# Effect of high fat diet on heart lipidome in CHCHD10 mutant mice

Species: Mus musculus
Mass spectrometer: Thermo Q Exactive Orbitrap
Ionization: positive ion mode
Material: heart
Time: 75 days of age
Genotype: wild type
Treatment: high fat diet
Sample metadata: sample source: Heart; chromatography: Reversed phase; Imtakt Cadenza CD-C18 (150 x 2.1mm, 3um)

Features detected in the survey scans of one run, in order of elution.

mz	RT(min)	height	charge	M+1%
339.2889	15.85	1.4e6	1	23
797.5281	15.85	7.0e5	1	81
922.5506	15.85	6.2e5	1	65
793.5796	15.85	4.5e5	-	-
834.5057	15.85	4.1e5	-	-
787.6033	15.85	2.4e5	-	-
373.3213	15.85	2.1e5	-	-
776.5222	15.87	2.9e6	-	-
776.5577	15.87	2.9e6	-	-
832.6659	15.87	2.3e6	1	49
939.5422	15.87	1.9e6	-	-
836.5961	15.87	1.7e6	-	-
820.5840	15.87	1.2e6	-	-
766.5722	15.87	1.1e6	-	-
926.5706	15.87	7.0e5	-	-
734.5762	15.87	5.4e5	1	31
714.5427	15.87	3.4e5	-	-
913.5254	15.89	2.9e6	1	49
841.5574	15.89	1.2e6	1	26
896.5317	15.90	1.2e6	-	-
829.0540	15.92	1.9e6	-	-
836.5392	15.92	1.1e6	1	72
445.1197	15.96	4.0e6	1	38
826.0397	15.96	2.3e6	-	-
818.0550	15.96	1.9e6	-	-
429.0889	15.96	1.3e6	-	-
806.4227	15.98	3.8e6	-	-
462.1460	15.98	3.6e6	1	37
790.5736	16.00	4.3e6	1	70
825.5378	16.02	2.2e6	-	-
704.5784	16.02	1.6e6	-	-
601.5197	16.04	2.1e6	-	-
806.4010	16.06	2.7e6	-	-
422.7614	16.06	7.5e5	-	-
569.5411	16.10	2.8e6	-	-
817.5623	16.10	2.3e6	-	-
627.5344	16.10	1.5e6	-	-
763.5095	16.10	1.3e6	-	-
788.5228	16.13	1.8e6	-	-
758.5778	16.13	1.0e6	-	-
764.5579	16.15	2.0e6	-	-
904.5894	16.15	1.2e6	-	-
816.5889	16.17	1.1e6	-	-
716.5589	16.17	7.9e5	-	-
599.5017	16.17	7.5e5	-	-
831.5604	16.19	2.1e6	-	-
829.0550	16.19	1.6e6	-	-
896.5335	16.19	1.1e6	-	-
864.6194	16.19	1.0e6	-	-
664.4879	16.19	8.2e5	-	-
870.5372	16.23	4.0e6	1	41
762.5009	16.23	1.8e6	-	-
841.5576	16.23	1.4e6	2	81
802.5947	16.23	1.0e6	1	48
933.5446	16.25	3.9e6	1	49
714.5079	16.25	9.3e5	-	-
391.2839	16.25	6.7e5	-	-
955.5246	16.25	6.6e5	-	-
847.5268	16.25	5.4e5	-	-
794.5093	16.29	4.1e6	1	50
778.5744	16.29	2.6e6	1	54
913.5261	16.29	2.2e6	1	60
884.6113	16.29	1.3e6	1	46
939.5412	16.29	1.0e6	1	53
961.6728	16.29	7.4e5	-	-
532.4110	16.29	7.3e5	-	-
388.3418	16.29	6.8e5	-	-
776.5807	16.29	4.2e5	-	-
897.5443	16.31	7.2e5	-	-
549.4872	16.31	5.8e5	-	-
718.5346	16.31	5.5e5	-	-
811.4830	16.31	3.4e5	-	-
792.5897	16.33	4.2e6	1	59
728.5181	16.33	3.9e6	1	46
744.4933	16.33	1.2e6	-	-
777.0558	16.33	8.4e5	2	97
778.5380	16.33	5.1e5	-	-
1180.3343	16.35	5.9e5	-	-
850.6039	16.35	5.5e5	-	-
338.3412	16.35	4.2e5	-	-
742.5318	16.37	3.3e6	1	34
522.5973	16.37	1.5e6	1	52
1077.3419	16.37	8.5e5	-	-
810.5330	16.37	8.4e5	-	-
787.5270	16.37	7.3e5	-	-
722.5472	16.37	5.3e5	-	-
768.5487	16.37	4.1e5	-	-
1128.3348	16.39	7.2e5	-	-
726.0587	16.39	7.1e5	-	-
786.5973	16.39	5.0e5	-	-
880.5810	16.40	1.0e6	-	-
819.6092	16.40	4.6e5	-	-
802.4924	16.40	3.0e5	-	-
796.5833	16.42	2.1e6	1	48
704.6287	16.42	1.5e6	-	-
789.0301	16.42	5.9e5	-	-
276.9337	16.42	2.5e5	-	-
794.5668	16.44	4.0e6	1	52
752.5215	16.44	1.3e6	-	-
804.5897	16.44	7.8e5	-	-
721.5857	16.44	5.3e5	-	-
874.4942	16.48	2.4e6	1	51
754.5331	16.48	1.3e6	-	-
880.5069	16.48	1.1e6	1	49
818.6051	16.48	7.2e5	-	-
551.5026	16.48	2.8e5	-	-
752.5571	16.50	1.9e6	1	39
937.6616	16.50	1.1e6	-	-
766.5728	16.52	3.2e6	1	60
746.5123	16.52	3.0e6	-	-
760.6254	16.52	2.3e6	1	50
793.5521	16.52	1.3e6	-	-
820.5219	16.58	5.2e6	1	47
782.6867	16.58	5.0e6	-	-
577.5180	16.60	2.1e6	-	-
690.5064	16.62	4.5e6	1	39
575.5031	16.62	2.0e6	-	-
631.5463	16.67	8.1e5	-	-
341.3045	16.69	3.6e6	-	-
850.5571	16.71	1.9e6	-	-
645.5446	16.73	3.3e6	1	44
988.6834	16.73	2.5e6	-	-
583.3237	16.73	1.9e6	-	-
831.5678	16.75	2.9e6	-	-
716.5220	16.75	2.5e6	-	-
768.5885	16.75	2.0e6	-	-
734.5104	16.75	1.3e6	-	-
840.5743	16.75	1.1e6	-	-
974.6676	16.75	7.2e5	-	-
846.5406	16.79	1.3e6	-	-
813.5992	16.79	1.2e6	-	-
913.5798	16.81	5.1e6	1	46
865.6412	16.81	2.2e6	1	75
891.5745	16.81	1.3e6	-	-
531.4074	16.83	2.3e6	-	-
925.5151	16.83	1.7e6	-	-
798.5400	16.83	9.3e5	-	-
891.6560	16.90	1.7e6	-	-
649.4945	16.94	1.9e6	-	-
774.5427	16.94	1.5e6	-	-
796.5245	16.96	3.3e6	-	-
722.5112	16.96	1.9e6	-	-
551.5031	17.02	2.1e6	-	-
861.6207	17.09	3.8e6	-	-
834.5266	17.11	1.5e6	1	73
771.5142	17.13	3.9e6	1	48
846.5979	17.13	3.1e6	1	55
700.2323	17.13	1.7e6	-	-
701.2341	17.13	1.6e6	-	-
784.4449	17.13	1.3e6	-	-
770.5643	17.13	1.0e6	-	-
784.6811	17.15	3.8e6	-	-
822.5419	17.17	3.4e6	1	49
826.5601	17.17	2.0e6	1	72
842.5687	17.17	8.1e5	-	-
889.5663	17.17	8.0e5	-	-
860.5407	17.19	8.0e5	-	-
909.5441	17.21	1.4e6	-	-
804.5485	17.23	2.6e6	1	57
690.5075	17.23	1.1e6	-	-
799.5485	17.23	1.0e6	-	-
787.5108	17.23	6.9e5	-	-
842.6386	17.23	6.4e5	-	-
727.5727	17.25	2.1e6	-	-
338.3411	17.25	3.1e5	-	-
814.5735	17.27	4.6e6	1	53
724.5289	17.27	1.9e6	1	59
856.5834	17.27	1.4e6	1	71
778.4770	17.27	1.2e6	-	-
706.5412	17.27	7.0e5	-	-
858.5227	17.27	6.1e5	-	-
641.3038	17.27	5.3e5	-	-
599.5033	17.29	3.5e6	1	55
841.6410	17.29	8.9e5	-	-
710.5127	17.30	9.3e5	-	-
774.5449	17.30	7.6e5	-	-
820.5470	17.32	3.6e6	1	67
846.5416	17.34	3.1e6	1	61
798.5338	17.34	9.5e5	-	-
778.5349	17.36	2.4e6	1	63
690.5426	17.40	1.5e6	-	-
867.6551	17.40	1.4e6	1	76
499.5213	17.40	1.1e6	-	-
749.6148	17.42	4.8e6	1	49
653.5499	17.42	2.3e6	1	55
913.5796	17.42	1.7e6	-	-
775.5930	17.44	4.5e6	1	47
930.6044	17.44	3.4e6	1	47
804.4942	17.44	1.6e6	1	67
850.5569	17.44	1.2e6	1	56
385.3462	17.44	8.6e5	-	-
784.6803	17.46	1.4e6	-	-
838.6121	17.46	1.0e6	-	-
736.5296	17.46	8.6e5	-	-
766.4794	17.48	1.6e6	-	-
751.5997	17.48	8.7e5	-	-
826.5592	17.48	8.3e5	-	-
911.5623	17.50	2.5e6	1	49
716.5545	17.50	1.3e6	-	-
814.6109	17.50	8.7e5	-	-
